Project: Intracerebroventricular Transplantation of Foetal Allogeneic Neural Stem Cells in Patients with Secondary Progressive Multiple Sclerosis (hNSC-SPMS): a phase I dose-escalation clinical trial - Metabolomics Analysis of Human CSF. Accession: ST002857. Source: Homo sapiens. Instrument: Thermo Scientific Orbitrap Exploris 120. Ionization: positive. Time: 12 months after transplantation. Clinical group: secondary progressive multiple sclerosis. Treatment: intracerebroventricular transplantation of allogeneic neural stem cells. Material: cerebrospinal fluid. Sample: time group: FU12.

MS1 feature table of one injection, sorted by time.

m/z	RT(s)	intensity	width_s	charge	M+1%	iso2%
423.2356	120	4.3e4	2	-	-	-
244.1908	120	7.8e5	1	1	11	-
266.1727	120	5.0e5	1	-	-	-
151.1230	120	3.6e5	1	-	-	-
544.3464	120	1.5e5	2	-	-	-
250.6189	120	1.2e5	1	-	-	-
112.5196	120	7.8e4	3	-	-	-
229.1438	120	6.7e4	2	-	-	-
294.8656	120	6.2e4	8	-	-	-
241.1799	120	5.8e4	10	-	-	-
480.1574	120	5.1e4	12	-	-	-
87.0805	120	4.1e4	2	-	-	-
361.0796	121	4.5e5	1	-	-	-
422.3114	121	2.5e5	1	-	-	-
230.1056	121	1.3e5	2	-	-	-
434.3058	121	1.2e5	15	-	-	-
537.1498	121	7.3e4	14	-	-	-
163.9905	121	5.2e4	11	-	-	-
288.2896	121	4.2e4	2	-	-	-
171.1492	121	2.6e5	13	-	-	-
521.1184	121	2.4e5	8	1	41	-
443.2405	121	8.0e4	1	-	-	-
221.1147	121	6.3e4	4	-	-	-
610.1846	121	4.6e4	10	-	-	-
630.1919	121	1.7e5	10	-	-	-
556.1727	121	9.5e4	16	1	36	-
491.0505	121	8.8e4	2	-	-	-
734.5702	121	7.9e4	11	-	-	-
239.2369	121	4.7e4	10	-	-	-
351.1780	121	4.3e4	8	-	-	-
281.1725	121	4.2e4	5	-	-	-
154.9669	121	4.2e4	2	-	-	-
145.0760	121	3.8e5	1	1	10	-
549.0511	121	2.7e5	1	-	-	-
571.0331	121	1.8e5	1	-	-	-
112.5197	121	8.6e4	1	-	-	-
137.1074	121	7.7e4	2	-	-	-
258.2791	121	6.5e4	1	-	-	-
245.2111	121	6.0e4	4	-	-	-
311.1466	121	5.3e4	5	-	-	-
185.1536	121	4.8e4	1	-	-	-
319.1516	121	4.7e4	3	-	-	-
363.1778	121	4.4e4	8	-	-	-
383.2405	121	4.3e4	2	-	-	-
538.1449	122	4.0e5	8	-	-	-
186.1308	122	3.3e5	10	-	-	-
540.1415	122	1.0e5	7	1	34	-
183.9882	122	6.4e4	3	-	-	-
743.1945	122	4.7e4	11	-	-	-
453.1885	122	4.5e4	2	-	-	-
371.8186	122	4.2e4	6	-	-	-
426.2181	122	4.0e5	24	-	-	-
199.1304	122	1.5e5	1	-	-	-
108.0230	122	4.3e4	3	-	-	-
230.2479	122	2.8e5	1	-	-	-
90.0085	122	1.9e5	2	-	-	-
263.1253	122	1.3e5	1	-	-	-
359.0285	122	4.2e4	2	-	-	-
309.1673	122	4.0e4	1	-	-	-
279.0393	123	6.4e5	1	-	-	-
99.0138	123	2.7e5	2	-	-	-
227.2005	123	2.4e5	2	-	-	-
539.1452	123	1.7e5	8	-	-	-
267.1929	123	1.3e5	2	-	-	-
433.7715	123	1.1e5	11	2	62	-
205.0171	123	1.0e5	11	-	-	-
256.2999	123	9.2e4	1	-	-	-
414.2695	123	8.7e4	7	-	-	-
321.1672	123	7.5e4	4	-	-	-
339.1414	123	6.2e4	1	-	-	-
523.1152	123	6.2e4	8	-	-	-
237.1459	123	5.7e4	5	-	-	-
421.7686	123	5.4e4	7	-	-	-
415.0524	123	6.1e5	2	1	22	18
420.7637	123	3.4e5	11	2	46	-
357.0493	123	2.4e5	2	1	23	19
543.1004	123	2.3e5	6	1	39	22
407.7558	123	1.7e5	11	-	-	-
338.2666	123	1.3e5	1	-	-	-
779.2307	123	1.3e5	11	-	-	-
434.8072	123	7.8e4	14	-	-	-
420.2898	123	7.2e4	14	-	-	-
215.1642	123	6.6e4	1	-	-	-
351.2143	123	6.3e4	8	-	-	-
112.5197	123	5.9e4	6	-	-	-
800.6729	123	5.4e4	8	-	-	-
407.2042	123	4.2e4	2	-	-	-
311.1829	123	1.9e5	1	-	-	-
635.1475	123	1.6e5	18	-	-	-
265.1409	123	1.0e5	1	-	-	-
365.1935	123	8.4e4	10	-	-	-
447.2929	123	7.2e4	1	-	-	-
243.1590	123	6.6e4	3	-	-	-
283.1905	123	5.0e4	8	-	-	-
209.1536	123	4.9e5	1	-	-	-
413.2663	123	3.6e5	7	-	-	-
236.1620	123	1.4e5	1	-	-	-
214.1802	123	1.0e5	2	-	-	-
293.1722	123	8.2e4	2	-	-	-
271.1905	123	7.4e4	1	-	-	-
197.1536	123	5.5e4	5	-	-	-
311.1466	123	4.2e4	1	-	-	-
759.5737	123	4.1e4	10	-	-	-
391.2844	124	4.0e5	7	1	30	-
433.2978	124	1.2e5	13	2	57	-
234.1137	124	1.2e5	2	-	-	-
408.2575	124	9.3e4	8	-	-	-
496.3401	124	8.4e4	2	-	-	-
311.2200	124	6.6e4	6	-	-	-
790.6238	124	6.4e4	11	-	-	-
144.1384	124	5.1e4	2	-	-	-
408.3490	124	4.9e4	1	-	-	-
400.3379	124	4.8e4	6	-	-	-
776.2329	124	5.4e5	10	1	66	51
375.2119	124	3.5e5	2	1	22	-
213.6005	124	3.4e5	2	-	-	-
703.5754	124	2.0e5	13	1	53	-
393.3302	124	1.1e5	7	2	60	-
371.3167	124	1.1e5	6	-	-	-
125.0962	124	8.5e4	1	-	-	-
337.2350	124	4.8e4	9	-	-	-
151.1118	124	4.2e4	5	-	-	-
184.0733	124	4.2e4	5	-	-	-
771.6095	124	4.1e4	10	-	-	-
394.3384	124	4.0e4	4	-	-	-
377.1934	124	3.9e4	3	-	-	-
302.3054	124	7.7e5	1	1	19	-
387.2742	124	4.1e5	2	1	23	-
277.1282	124	3.3e5	1	-	-	-
318.3003	124	2.0e5	1	-	-	-
443.1993	124	1.5e5	1	-	-	-
235.1303	124	1.5e5	1	-	-	-
277.2161	124	1.1e5	2	-	-	-
385.1675	124	1.0e5	1	-	-	-
185.1172	124	8.9e4	1	-	-	-
511.1870	124	6.8e4	1	-	-	-
391.3328	124	6.3e4	6	-	-	-
277.1409	124	6.3e4	6	-	-	-
636.1480	124	6.3e4	17	-	-	-
195.1380	124	5.7e4	4	-	-	-
113.5175	124	4.8e4	4	-	-	-
429.0887	124	4.6e4	11	-	-	-
355.2776	124	4.4e4	9	-	-	-
339.0542	124	6.6e5	1	-	-	-
206.5127	124	6.2e5	1	2	16	-
258.2791	124	3.6e5	1	-	-	-
406.3380	124	2.1e5	7	-	-	-
384.3249	124	2.0e5	6	-	-	-
227.0259	124	1.5e5	1	-	-	-
407.0417	124	1.4e5	1	-	-	-
346.3316	124	1.3e5	1	-	-	-
340.0533	124	1.3e5	1	-	-	-
407.8477	124	1.2e5	8	-	-	-
796.6222	124	1.2e5	13	-	-	-
370.9916	124	1.1e5	1	-	-	-
329.3163	124	1.0e5	1	-	-	-
544.3462	124	9.8e4	1	-	-	-
230.1055	124	8.2e4	1	-	-	-
412.0180	124	7.8e4	2	-	-	-
281.0511	124	7.8e4	3	-	-	-
341.0510	124	7.6e4	2	-	-	-
327.1415	124	6.9e4	1	-	-	-
327.2531	124	6.5e4	18	-	-	-
421.7719	124	4.7e4	2	-	-	-
300.0609	124	4.4e4	2	-	-	-
361.0362	125	3.0e5	1	-	-	-
158.9640	125	2.4e5	4	-	-	-
256.2998	125	1.1e5	1	-	-	-
322.0777	125	1.1e5	2	-	-	-
799.6692	125	8.8e4	12	-	-	-
316.2847	125	8.1e4	3	-	-	-
173.1649	125	7.1e4	1	-	-	-
838.6327	125	5.6e4	10	-	-	-
349.1986	125	4.8e4	10	-	-	-
99.0138	125	1.9e5	2	-	-	-
90.0085	125	1.3e5	2	-	-	-
786.6542	125	1.2e5	13	-	-	-
199.1692	125	9.9e4	1	-	-	-
397.3245	125	9.4e4	10	-	-	-
343.7874	125	6.4e4	6	-	-	-
780.2292	125	6.2e4	10	-	-	-
291.1567	125	5.3e4	7	-	-	-
161.0812	125	2.4e5	2	-	-	-
398.3408	125	2.3e5	6	-	-	-
347.1830	125	4.0e4	4	-	-	-
381.3298	125	3.9e4	3	-	-	-
212.0198	126	4.5e5	1	-	-	-
463.2327	126	3.3e5	1	-	-	-
531.2204	126	2.3e5	1	-	-	-
211.1329	126	9.7e4	3	-	-	-
149.0233	126	6.4e4	4	-	-	-
214.2529	126	5.7e4	1	-	-	-
372.3473	126	5.4e4	1	-	-	-
155.1430	126	5.1e4	8	-	-	-
110.0715	126	4.7e4	3	-	-	-
241.2162	126	4.6e4	2	-	-	-
352.2910	126	4.2e4	2	-	-	-
688.1619	126	2.6e5	4	-	-	-
407.3461	126	2.3e5	6	-	-	-
397.3327	126	2.1e5	6	2	51	-
